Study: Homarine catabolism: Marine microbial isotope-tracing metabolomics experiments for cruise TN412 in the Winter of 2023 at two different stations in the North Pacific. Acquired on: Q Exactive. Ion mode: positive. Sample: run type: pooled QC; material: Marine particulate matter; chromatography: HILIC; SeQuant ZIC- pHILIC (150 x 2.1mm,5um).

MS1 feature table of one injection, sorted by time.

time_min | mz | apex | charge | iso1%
13.64 | 118.123 | 3.1e4 | - | -
13.65 | 368.897 | 3.1e4 | - | -
13.67 | 95.050 | 1.1e5 | - | -
13.67 | 223.075 | 3.0e4 | - | -
13.68 | 335.074 | 1.0e5 | - | -
13.68 | 118.035 | 8.6e4 | - | -
13.68 | 261.156 | 4.1e4 | - | -
13.68 | 348.071 | 3.1e4 | - | -
13.70 | 152.055 | 1.4e5 | - | -
13.70 | 239.985 | 7.3e4 | - | -
13.70 | 232.141 | 4.3e4 | - | -
13.70 | 157.011 | 3.9e4 | - | -
13.70 | 245.969 | 3.5e4 | - | -
13.71 | 187.144 | 5.4e4 | - | -
13.71 | 240.022 | 4.4e4 | - | -
13.73 | 269.011 | 6.5e4 | - | -
13.73 | 135.029 | 3.4e4 | - | -
13.74 | 94.546 | 9.5e4 | - | -
13.74 | 60.058 | 4.1e4 | - | -
13.76 | 102.034 | 7.2e4 | - | -
13.77 | 349.055 | 3.6e4 | - | -
13.79 | 324.059 | 3.5e4 | - | -
13.79 | 172.959 | 3.3e4 | - | -
13.81 | 522.204 | 6.3e4 | - | -
13.81 | 91.030 | 4.5e4 | - | -
13.81 | 112.051 | 4.4e4 | - | -
13.84 | 123.008 | 5.6e4 | - | -
13.84 | 237.954 | 3.9e4 | - | -
13.88 | 121.068 | 6.8e4 | - | -
13.88 | 221.987 | 3.1e4 | - | -
13.90 | 76.076 | 6.8e4 | - | -
13.91 | 97.077 | 1.1e5 | - | -
13.91 | 112.087 | 1.1e5 | - | -
13.91 | 226.937 | 1.0e5 | - | -
13.91 | 137.082 | 8.8e4 | - | -
13.91 | 140.082 | 8.1e4 | - | -
13.91 | 95.061 | 8.0e4 | - | -
13.91 | 292.908 | 7.9e4 | - | -
13.91 | 202.922 | 6.9e4 | - | -
13.91 | 284.927 | 6.4e4 | - | -
13.91 | 123.067 | 5.6e4 | - | -
13.91 | 136.087 | 5.5e4 | - | -
13.91 | 60.058 | 4.5e4 | - | -
13.91 | 152.082 | 3.8e4 | - | -
13.93 | 95.050 | 1.2e5 | - | -
13.95 | 121.973 | 3.6e4 | - | -
13.96 | 203.053 | 2.2e5 | - | -
13.96 | 198.008 | 5.1e4 | - | -
13.96 | 243.033 | 4.3e4 | - | -
13.96 | 227.018 | 3.9e4 | - | -
13.98 | 285.093 | 4.7e4 | - | -
13.98 | 112.051 | 3.4e4 | - | -
13.98 | 244.079 | 3.1e4 | - | -
14.01 | 94.546 | 8.0e4 | - | -
14.04 | 95.050 | 1.1e5 | - | -
14.05 | 60.058 | 5.2e4 | - | -
14.07 | 140.021 | 5.0e4 | - | -
14.07 | 196.974 | 3.2e4 | - | -
14.10 | 201.039 | 3.0e4 | - | -
14.12 | 199.042 | 8.4e4 | - | -
14.13 | 239.022 | 1.0e5 | - | -
14.13 | 187.945 | 3.9e4 | - | -
14.15 | 77.039 | 4.0e4 | - | -
14.15 | 288.925 | 3.1e4 | - | -
14.16 | 212.939 | 5.8e4 | - | -
14.21 | 94.546 | 8.3e4 | - | -
14.22 | 253.965 | 5.1e4 | - | -
14.22 | 167.047 | 5.0e4 | - | -
14.25 | 95.050 | 1.2e5 | - | -
14.25 | 223.987 | 7.0e4 | - | -
14.25 | 101.985 | 3.8e4 | - | -
14.27 | 237.988 | 1.6e5 | - | -
14.27 | 201.124 | 3.4e4 | - | -
14.27 | 83.018 | 3.3e4 | - | -
14.27 | 403.135 | 3.0e4 | - | -
14.29 | 240.998 | 3.2e4 | - | -
14.32 | 238.951 | 4.1e4 | - | -
14.35 | 183.029 | 1.3e5 | - | -
14.35 | 239.965 | 3.9e4 | - | -
14.36 | 95.050 | 1.3e5 | - | -
14.36 | 142.055 | 6.9e4 | - | -
14.36 | 328.905 | 3.5e4 | - | -
14.39 | 303.959 | 5.5e4 | - | -
14.41 | 260.912 | 5.3e4 | - | -
14.43 | 190.957 | 4.4e4 | - | -
14.44 | 77.039 | 4.6e4 | - | -
14.46 | 154.948 | 8.4e4 | - | -
14.46 | 98.995 | 3.4e4 | - | -
14.47 | 83.015 | 1.7e5 | - | -
14.47 | 112.051 | 3.4e4 | - | -
14.47 | 303.926 | 3.2e4 | - | -
14.50 | 83.061 | 3.0e5 | - | -
14.50 | 158.015 | 1.2e5 | - | -
14.50 | 302.925 | 5.5e4 | - | -
14.50 | 216.095 | 5.4e4 | - | -
14.52 | 94.546 | 8.4e4 | - | -
14.55 | 95.050 | 1.3e5 | - | -
14.55 | 60.058 | 5.7e4 | - | -
14.55 | 314.998 | 3.9e4 | - | -
14.57 | 313.001 | 9.4e4 | - | -
14.58 | 143.049 | 2.4e5 | - | -
14.58 | 238.988 | 7.1e4 | - | -
14.60 | 88.076 | 2.6e5 | - | -
14.60 | 101.026 | 1.1e5 | - | -
14.60 | 220.920 | 1.0e5 | - | -
14.61 | 157.980 | 3.7e4 | - | -
14.63 | 157.029 | 6.2e4 | - | -
14.64 | 140.004 | 1.3e5 | - | -
14.64 | 96.958 | 1.1e5 | - | -
14.66 | 155.982 | 2.1e5 | 1 | 15
14.66 | 225.021 | 1.3e5 | - | -
14.66 | 72.082 | 1.1e5 | - | -
14.66 | 112.051 | 3.3e4 | - | -
14.66 | 124.051 | 3.0e4 | - | -
14.67 | 112.062 | 6.6e4 | - | -
14.67 | 130.933 | 4.5e4 | - | -
14.67 | 171.960 | 2.9e4 | - | -
14.69 | 95.050 | 1.2e5 | - | -
14.69 | 104.107 | 1.1e5 | - | -
14.69 | 94.546 | 8.0e4 | - | -
14.70 | 231.983 | 6.0e4 | - | -
14.70 | 214.972 | 3.9e4 | - | -
14.70 | 91.030 | 3.3e4 | - | -
14.72 | 241.019 | 5.1e4 | - | -
14.72 | 142.002 | 3.3e4 | - | -
14.72 | 141.005 | 3.2e4 | - | -
14.74 | 221.024 | 5.1e4 | 1 | 24
14.74 | 96.081 | 4.9e4 | - | -
14.74 | 226.022 | 4.1e4 | - | -
14.75 | 179.997 | 5.8e4 | - | -
14.75 | 140.997 | 5.4e4 | - | -
14.75 | 175.144 | 5.0e4 | - | -
14.78 | 197.009 | 1.7e5 | - | -
14.78 | 85.077 | 1.1e5 | - | -
14.78 | 103.087 | 5.7e4 | - | -
14.80 | 95.050 | 1.5e5 | - | -
14.80 | 102.022 | 1.4e5 | - | -
14.80 | 195.975 | 8.8e4 | - | -
14.80 | 143.030 | 7.9e4 | - | -
14.80 | 125.020 | 5.6e4 | - | -
14.80 | 282.030 | 3.3e4 | - | -
14.81 | 75.056 | 2.5e5 | - | -
14.81 | 236.954 | 9.3e4 | - | -
14.81 | 318.112 | 6.8e4 | - | -
14.81 | 132.966 | 4.7e4 | - | -
14.81 | 228.232 | 3.9e4 | - | -
14.81 | 196.961 | 3.2e4 | - | -
14.81 | 97.040 | 3.0e4 | - | -
14.83 | 173.993 | 5.1e4 | - | -
14.83 | 345.916 | 3.5e4 | - | -
14.83 | 83.018 | 3.1e4 | - | -
14.84 | 162.929 | 8.0e4 | - | -
14.84 | 114.956 | 7.5e4 | - | -
14.86 | 159.016 | 3.1e4 | - | -
14.89 | 94.546 | 9.4e4 | - | -
14.89 | 60.058 | 4.6e4 | - | -
14.91 | 223.945 | 8.8e4 | - | -
14.92 | 224.979 | 2.1e5 | 1 | 11
14.92 | 475.838 | 5.8e4 | - | -
14.92 | 384.934 | 5.6e4 | - | -
14.92 | 303.902 | 5.0e4 | - | -
14.92 | 284.004 | 4.7e4 | - | -
14.92 | 299.931 | 4.2e4 | - | -
14.92 | 201.963 | 4.0e4 | - | -
14.92 | 242.978 | 3.8e4 | - | -
14.94 | 77.039 | 5.3e4 | - | -
14.95 | 702.865 | 3.1e4 | - | -
14.97 | 256.264 | 1.8e5 | - | -
14.97 | 222.008 | 1.1e5 | - | -
14.97 | 205.001 | 3.5e4 | - | -
14.98 | 101.072 | 2.4e5 | - | -
14.98 | 235.951 | 2.2e5 | - | -
14.98 | 257.933 | 2.0e5 | - | -
14.98 | 112.087 | 1.3e5 | - | -
14.98 | 84.056 | 1.2e5 | - | -
14.98 | 64.017 | 1.2e5 | - | -
14.98 | 97.077 | 1.1e5 | - | -
14.98 | 140.082 | 1.0e5 | - | -
14.98 | 120.957 | 9.1e4 | - | -
14.98 | 137.082 | 8.9e4 | - | -
14.98 | 117.066 | 8.9e4 | - | -
14.98 | 292.015 | 8.6e4 | - | -
14.98 | 179.010 | 8.2e4 | - | -
14.98 | 111.040 | 8.0e4 | - | -
14.98 | 396.914 | 8.0e4 | - | -
14.98 | 87.092 | 7.2e4 | - | -
14.98 | 125.071 | 6.4e4 | - | -
14.98 | 126.066 | 5.1e4 | - | -
14.98 | 103.051 | 5.0e4 | - | -
14.98 | 152.082 | 4.7e4 | - | -
14.98 | 114.067 | 4.6e4 | - | -
14.98 | 128.082 | 4.4e4 | - | -
14.98 | 151.097 | 4.0e4 | - | -
14.98 | 112.051 | 3.8e4 | - | -
14.98 | 115.087 | 3.6e4 | - | -
14.98 | 99.067 | 3.6e4 | - | -
14.98 | 153.077 | 3.2e4 | - | -
15.00 | 367.972 | 1.4e5 | - | -
15.00 | 482.966 | 1.2e5 | - | -
15.00 | 94.546 | 9.5e4 | - | -
